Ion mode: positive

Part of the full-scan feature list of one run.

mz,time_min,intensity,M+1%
145.935,2.61,1.2e1,-
112.960,2.61,1.0e1,-
149.033,2.61,7.1e0,-
149.957,2.61,6.1e0,-
215.144,2.62,4.1e0,-
496.248,2.62,2.0e0,-
130.968,2.63,3.7e1,-
295.135,2.63,8.4e0,-
102.090,2.63,4.8e0,-
384.117,2.64,2.8e1,-
154.973,2.64,6.1e0,-
143.956,2.64,6.1e0,-
236.954,2.64,5.1e0,-
308.095,2.65,2.1e1,-
169.050,2.65,1.8e1,-
132.100,2.65,9.1e0,-
111.979,2.65,5.8e0,-
203.143,2.67,2.3e1,-
154.998,2.67,1.1e1,-
100.507,2.67,9.1e0,-
170.056,2.67,6.5e0,-
202.950,2.67,6.1e0,-
117.937,2.68,1.1e1,-
159.966,2.69,8.1e0,-
127.971,2.69,4.1e0,-
124.044,2.69,3.0e0,-
102.095,2.71,5.1e0,-
171.153,2.71,3.0e0,-
404.153,2.71,3.9e1,-
130.008,2.71,7.1e0,-
102.006,2.72,4.1e0,-
145.935,2.74,1.4e1,-
158.084,2.75,1.3e1,-
114.971,2.75,1.3e1,-
246.148,2.76,1.8e1,-
422.172,2.77,9.1e0,-
112.958,2.77,8.1e0,-
110.015,2.77,5.2e0,-
130.968,2.78,3.5e1,-
158.004,2.78,1.3e1,-
102.089,2.79,5.1e0,-
156.960,2.80,6.1e0,-
112.079,2.81,5.1e0,-
126.960,2.81,3.0e0,-
101.041,2.82,2.0e0,-
158.006,2.82,1.3e1,-
346.215,2.82,6.1e0,-
113.964,2.83,3.9e1,-
175.042,2.83,3.0e0,-
143.965,2.84,7.3e0,-
102.015,2.84,6.1e0,-
140.996,2.84,4.1e0,-
231.961,2.85,8.1e0,-
139.966,2.86,3.0e0,-
184.981,2.87,6.1e0,-
137.025,2.87,2.0e0,-
409.200,2.88,4.1e0,-
235.150,2.90,3.0e1,-
231.172,2.91,2.0e1,-
116.978,2.91,4.1e0,-
139.021,2.91,2.0e0,-
303.884,2.92,3.0e0,-
112.964,2.93,8.2e0,-
100.510,2.93,5.1e0,-
142.959,2.93,4.2e0,-
229.159,2.96,1.2e1,-
110.017,2.97,1.0e1,-
115.965,2.98,8.1e0,-
102.094,2.98,5.1e0,-
102.012,2.98,5.1e0,-
149.959,2.98,4.1e0,-
116.070,2.99,5.1e0,-
262.865,2.99,3.0e0,-
116.070,3.01,5.1e0,-
131.973,3.01,3.0e0,-
186.955,3.02,2.0e1,-
159.967,3.02,8.1e0,-
184.961,3.02,3.0e0,-
182.966,3.04,7.8e0,-
143.043,3.04,4.1e0,-
139.963,3.04,3.6e0,-
130.011,3.07,8.1e0,-
231.174,3.09,3.4e1,-
230.156,3.09,8.1e0,-
112.015,3.10,1.3e1,-
331.202,3.10,8.1e0,-
157.038,3.10,4.1e0,-
229.160,3.10,3.4e1,-
114.971,3.10,1.2e1,-
757.168,3.11,1.0e1,-
102.032,3.11,3.0e0,-
326.214,3.11,3.0e0,-
100.511,3.12,7.1e0,-
307.079,3.12,4.1e0,-
114.975,3.13,1.1e1,-
102.016,3.13,8.1e0,-
128.958,3.14,3.3e1,-
111.019,3.15,2.4e1,-
102.032,3.16,3.0e0,-
119.051,3.16,2.0e0,-
126.960,3.18,4.1e0,-
158.004,3.19,1.2e1,-
100.510,3.20,7.0e0,-
593.194,3.21,2.8e1,-
443.040,3.22,1.5e1,-
308.183,3.22,1.2e1,-
110.022,3.22,7.1e0,-
112.964,3.25,9.4e0,-
530.277,3.26,7.1e0,-
143.958,3.26,6.1e0,-
141.961,3.27,3.4e1,-
492.745,3.28,5.1e0,-
112.521,3.28,2.6e0,-
140.990,3.31,3.0e0,-
199.186,3.31,4.6e0,-
210.932,3.31,3.0e0,-
186.954,3.33,2.1e1,-
265.158,3.34,1.9e1,-
283.178,3.34,1.6e1,-
757.211,3.35,1.8e1,-
154.985,3.35,1.2e1,-
111.524,3.35,3.0e0,-
730.170,3.36,2.4e1,-
558.321,3.36,6.1e0,-
581.154,3.37,2.1e1,-
114.971,3.37,7.1e0,-
424.101,3.37,2.0e0,-
111.023,3.37,2.0e1,-
158.003,3.38,1.6e1,-
114.085,3.38,8.1e0,-
551.911,3.38,6.1e0,-
126.964,3.39,4.1e0,-
145.082,3.40,3.0e0,-
112.021,3.41,9.1e0,-
115.974,3.41,8.1e0,-
389.261,3.41,6.1e0,-
112.017,3.42,1.4e1,-
142.963,3.42,7.1e0,-
139.021,3.42,4.1e0,-
128.952,3.45,4.0e1,-
114.976,3.45,1.2e1,-
171.994,3.46,7.1e0,-
102.095,3.46,5.1e0,-
110.021,3.47,1.1e1,-
112.956,3.47,6.1e0,-
116.075,3.47,5.1e0,-
137.989,3.47,3.0e0,-
115.963,3.48,7.6e0,-
111.521,3.48,5.1e0,-
186.957,3.48,2.5e1,-
165.059,3.48,3.0e0,-
159.965,3.49,5.6e0,-
111.021,3.50,2.5e1,-
474.288,3.50,4.1e0,-
117.937,3.52,4.1e0,-
124.966,3.52,3.0e0,-
142.960,3.53,4.1e0,-
129.961,3.53,4.1e0,-
241.878,3.53,2.0e0,-
159.954,3.55,4.1e0,-
169.979,3.56,6.1e0,-
167.082,3.56,4.1e0,-
110.021,3.57,1.1e1,-
114.966,3.57,5.1e0,-
295.136,3.58,2.0e1,-
130.001,3.59,8.1e0,-
313.902,3.59,5.1e0,-
609.129,3.59,1.0e1,-
1215.233,3.60,3.2e1,-
603.136,3.60,2.7e1,-
619.100,3.60,8.3e0,-
579.135,3.61,3.6e1,-
614.143,3.61,2.6e1,-
338.558,3.61,1.7e1,-
171.995,3.62,6.1e0,-
112.017,3.63,1.2e1,-
171.148,3.64,4.1e0,-
111.987,3.64,1.3e1,-
100.509,3.65,9.9e0,-
115.969,3.66,6.1e0,-
159.965,3.67,9.1e0,-
112.959,3.67,8.1e0,-
147.049,3.69,1.2e1,-
616.266,3.70,1.0e1,-
637.208,3.70,3.0e0,-
111.020,3.71,2.6e1,-
668.332,3.71,7.1e0,-
182.974,3.72,9.1e0,-
142.972,3.72,5.1e0,-
115.967,3.73,1.2e1,-
667.848,3.74,2.3e1,-
143.968,3.75,5.3e0,-
128.953,3.75,3.5e1,-
117.964,3.75,4.1e0,-
186.960,3.76,3.8e1,-
581.731,3.79,3.6e1,-
1794.329,3.79,2.1e1,-
462.116,3.79,6.1e0,-
608.620,3.80,3.3e1,-
1796.359,3.80,2.7e1,-
